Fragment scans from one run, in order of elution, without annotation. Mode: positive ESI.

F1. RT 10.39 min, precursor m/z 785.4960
613.4467 / 100%
277.1797 / 97%
614.4495 / 42%
659.4873 / 22%
597.4875 / 22%
184.0733 / 21%
137.0597 / 20%
278.1837 / 18%
249.1852 / 17%
598.4920 / 12%

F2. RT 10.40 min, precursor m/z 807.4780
681.4705 / 100%
807.4781 / 92%
682.4743 / 44%
683.4789 / 10%
699.4813 / 6%
277.1805 / 4%

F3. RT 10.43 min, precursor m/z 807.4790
807.4786 / 100%
681.4705 / 99%
682.4752 / 41%
683.4729 / 10%
699.4828 / 7%
337.2736 / 6%
277.1775 / 6%
309.2403 / 5%

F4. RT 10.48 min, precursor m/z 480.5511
480.5503 / 100%
464.5214 / 2%
242.2864 / 1%
254.2833 / 1%
256.3004 / 1%
478.5356 / 1%

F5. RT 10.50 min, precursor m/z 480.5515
480.5504 / 100%
464.5101 / 2%
242.2721 / 1%
254.2766 / 1%

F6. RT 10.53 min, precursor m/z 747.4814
277.1799 / 100%
589.4465 / 86%
590.4493 / 34%
621.4725 / 31%
148.9971 / 27%
619.4694 / 23%
745.4780 / 23%
137.0593 / 21%
249.1847 / 20%
278.1829 / 15%

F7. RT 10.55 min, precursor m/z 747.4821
277.1801 / 100%
589.4467 / 90%
148.9975 / 38%
590.4496 / 34%
621.4734 / 32%
137.0595 / 24%
745.4755 / 24%
619.4700 / 23%
278.1835 / 21%
249.1846 / 20%

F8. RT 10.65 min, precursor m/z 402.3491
137.0596 / 100%
177.0907 / 72%
402.3492 / 51%
138.0663 / 33%
136.0518 / 32%
150.0681 / 11%
163.0748 / 11%
109.0651 / 8%
178.0952 / 8%
191.1048 / 8%

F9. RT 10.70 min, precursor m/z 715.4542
589.4465 / 100%
277.1802 / 93%
590.4501 / 40%
137.0595 / 31%
249.1859 / 23%
278.1832 / 17%
231.1746 / 13%
295.1899 / 8%
573.4888 / 8%
313.2751 / 7%

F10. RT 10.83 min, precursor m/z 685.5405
331.2633 / 100%
685.5410 / 67%
332.2672 / 23%
337.2736 / 19%
405.3000 / 12%
333.2775 / 10%
303.2701 / 9%
179.1423 / 8%
406.3039 / 6%
338.2779 / 4%

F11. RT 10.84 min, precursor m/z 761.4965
589.4464 / 100%
277.1802 / 97%
590.4492 / 41%
635.4871 / 23%
249.1846 / 21%
137.0595 / 19%
278.1836 / 19%
636.4919 / 13%
591.4547 / 9%
231.1743 / 9%

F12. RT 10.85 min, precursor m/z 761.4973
589.4462 / 100%
277.1799 / 97%
590.4504 / 42%
635.4874 / 22%
137.0593 / 20%
278.1837 / 18%
249.1847 / 18%
636.4908 / 10%
591.4510 / 7%
231.1747 / 6%

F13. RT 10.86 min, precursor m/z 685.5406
331.2638 / 100%
685.5383 / 51%
332.2659 / 25%
337.2734 / 15%
303.2668 / 13%
333.2793 / 12%
405.3014 / 11%
179.1443 / 8%
95.0860 / 5%
406.3068 / 4%

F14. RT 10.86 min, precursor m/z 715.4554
573.4879 / 100%
277.1803 / 58%
589.4471 / 55%
574.4902 / 31%
590.4503 / 26%
137.0594 / 19%
249.1838 / 15%
278.1841 / 10%
313.2740 / 8%
575.4941 / 8%

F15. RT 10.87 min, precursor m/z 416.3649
151.0752 / 100%
416.3657 / 23%
191.1070 / 18%
150.0674 / 17%
152.0801 / 14%
177.0911 / 8%

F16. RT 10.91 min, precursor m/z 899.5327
607.2559 / 100%
547.2327 / 55%
608.2580 / 36%
899.5308 / 31%
881.5198 / 25%
548.2374 / 20%
593.2802 / 17%
606.2512 / 17%
882.5305 / 12%
897.5140 / 12%

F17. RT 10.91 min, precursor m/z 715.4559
573.4877 / 100%
589.4454 / 71%
277.1799 / 69%
574.4897 / 35%
590.4506 / 32%
137.0591 / 26%
249.1848 / 19%
278.1838 / 12%
231.1749 / 11%
313.2744 / 9%

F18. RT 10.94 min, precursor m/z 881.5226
593.2758 / 100%
863.5105 / 94%
864.5146 / 59%
533.2541 / 51%
881.5214 / 47%
592.2676 / 41%
594.2800 / 35%
865.5198 / 18%
534.2590 / 14%
591.2589 / 8%

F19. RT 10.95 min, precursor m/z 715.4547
573.4872 / 100%
277.1806 / 62%
589.4457 / 62%
574.4916 / 35%
137.0600 / 30%
590.4484 / 24%
231.1742 / 11%
249.1848 / 10%
313.2715 / 10%
278.1826 / 9%

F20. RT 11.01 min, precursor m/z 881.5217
593.2752 / 100%
881.5219 / 83%
863.5113 / 64%
533.2546 / 54%
864.5136 / 45%
594.2776 / 39%
592.2681 / 36%
534.2579 / 18%
865.5185 / 12%
595.2814 / 8%

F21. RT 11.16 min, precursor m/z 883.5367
593.2762 / 100%
883.5372 / 65%
865.5276 / 41%
533.2537 / 36%
594.2789 / 36%
592.2681 / 30%
866.5287 / 28%
880.5088 / 14%
534.2587 / 13%
881.5107 / 11%

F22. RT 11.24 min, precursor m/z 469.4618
466.5331 / 100%
120.0441 / 72%
467.5351 / 65%
138.0538 / 11%
109.1003 / 5%
95.0849 / 4%
149.1298 / 4%

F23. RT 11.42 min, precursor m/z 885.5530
885.5528 / 100%
593.2756 / 100%
867.5421 / 65%
533.2551 / 46%
868.5454 / 41%
594.2792 / 38%
592.2687 / 35%
534.2585 / 16%
869.5473 / 11%
595.2817 / 7%

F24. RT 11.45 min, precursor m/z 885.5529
885.5527 / 100%
593.2756 / 97%
867.5428 / 64%
533.2556 / 43%
868.5454 / 38%
592.2674 / 36%
594.2785 / 36%
534.2580 / 14%
869.5496 / 12%
595.2825 / 7%

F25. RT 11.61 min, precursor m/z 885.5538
593.2760 / 100%
594.2808 / 38%
883.5395 / 37%
592.2688 / 30%
885.5502 / 24%
533.2552 / 21%
867.5408 / 18%
868.5450 / 15%
534.2584 / 8%
595.2790 / 8%

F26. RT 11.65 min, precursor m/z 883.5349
883.5392 / 100%
593.2762 / 88%
533.2540 / 33%
594.2800 / 31%
592.2679 / 25%
534.2615 / 10%
595.2831 / 6%
867.5394 / 4%

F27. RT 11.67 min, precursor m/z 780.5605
184.0733 / 100%
780.5593 / 17%
599.5068 / 11%
337.1645 / 8%

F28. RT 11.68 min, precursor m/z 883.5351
593.2750 / 100%
883.5359 / 64%
594.2801 / 46%
533.2565 / 38%
592.2655 / 27%
869.5604 / 22%
534.2535 / 15%
881.5189 / 11%
870.5561 / 11%
595.2846 / 6%

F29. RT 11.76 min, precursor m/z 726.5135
599.5018 / 100%
148.9976 / 52%
723.4902 / 42%
597.4857 / 39%
600.5077 / 37%
724.4958 / 20%
598.4874 / 16%
575.5012 / 15%
601.5126 / 14%
337.2748 / 12%

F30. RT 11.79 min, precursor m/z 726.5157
599.5016 / 100%
148.9974 / 69%
723.4910 / 52%
597.4830 / 40%
600.5060 / 40%
724.4952 / 20%
575.5030 / 20%
337.2740 / 19%
598.4889 / 17%
685.4368 / 15%

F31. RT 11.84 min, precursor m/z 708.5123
607.3910 / 100%
663.4545 / 76%
551.3295 / 73%
495.2667 / 63%
608.3947 / 43%
664.4547 / 38%
552.3321 / 30%
496.2676 / 20%
439.2016 / 8%
609.3990 / 7%

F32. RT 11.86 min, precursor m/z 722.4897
685.4369 / 100%
607.3923 / 98%
551.3287 / 94%
663.4540 / 73%
495.2667 / 71%
148.9973 / 54%
608.3942 / 39%
664.4567 / 36%
552.3336 / 34%
595.4714 / 34%

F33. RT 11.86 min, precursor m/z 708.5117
607.3900 / 100%
551.3289 / 93%
663.4538 / 91%
495.2664 / 74%
608.3960 / 43%
664.4578 / 42%
552.3327 / 33%
496.2694 / 24%
439.2053 / 12%
609.3981 / 10%

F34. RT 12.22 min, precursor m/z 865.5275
865.5256 / 100%
593.2747 / 76%
533.2548 / 28%
594.2792 / 26%
592.2676 / 26%
534.2578 / 10%
595.2800 / 4%
863.4995 / 3%

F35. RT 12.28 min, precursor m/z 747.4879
148.9975 / 100%
747.4912 / 62%
621.4861 / 46%
745.4757 / 36%
618.4575 / 24%
744.4652 / 21%
599.5000 / 19%
467.2549 / 19%
573.4891 / 19%
572.4802 / 17%

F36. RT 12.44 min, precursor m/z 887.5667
887.5688 / 100%
827.5453 / 1%
575.2717 / 1%
593.2797 / 1%
828.5482 / 1%
609.2692 / 1%
592.2668 / 1%
576.2806 / 1%
608.2644 / 1%
607.2506 / 1%

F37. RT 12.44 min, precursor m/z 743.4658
743.4583 / 100%
148.9976 / 94%
571.4730 / 72%
599.5068 / 51%
617.4540 / 35%
621.4856 / 32%
572.4722 / 30%
306.2787 / 26%
573.4810 / 26%
595.4672 / 22%

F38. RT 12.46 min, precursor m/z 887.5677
887.5685 / 100%
827.5454 / 2%
575.2642 / 1%
828.5445 / 1%
593.2773 / 1%
885.5514 / 1%
576.2686 / 1%
855.5358 / 1%
870.5564 / 1%
609.2714 / 1%

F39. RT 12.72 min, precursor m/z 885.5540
885.5526 / 100%
575.2640 / 7%
539.2410 / 3%
576.2686 / 2%
515.2423 / 2%
609.2688 / 1%
826.5346 / 1%
516.2464 / 1%
540.2484 / 1%
825.5274 / 1%

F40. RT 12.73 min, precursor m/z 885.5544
885.5534 / 100%
575.2672 / 4%
539.2452 / 2%
825.5294 / 2%
615.2604 / 1%
576.2674 / 1%
515.2439 / 1%
826.5377 / 1%
609.2683 / 1%
827.5432 / 1%

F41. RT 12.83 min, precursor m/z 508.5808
508.5826 / 100%
506.5681 / 9%

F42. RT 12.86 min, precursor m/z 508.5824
508.5810 / 100%
506.5645 / 5%

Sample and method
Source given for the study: food metagenome
Mass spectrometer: maXis
Preparation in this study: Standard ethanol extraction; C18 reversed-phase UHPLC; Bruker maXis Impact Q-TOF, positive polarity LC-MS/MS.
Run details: material: curly parsley; method: C18 RP-UHPLC, positive mode LC-MS/MS, Bruker maXis Impact; extract: ethanol
Title: GFOP - Food - Plate2 fruit vegetable
Repository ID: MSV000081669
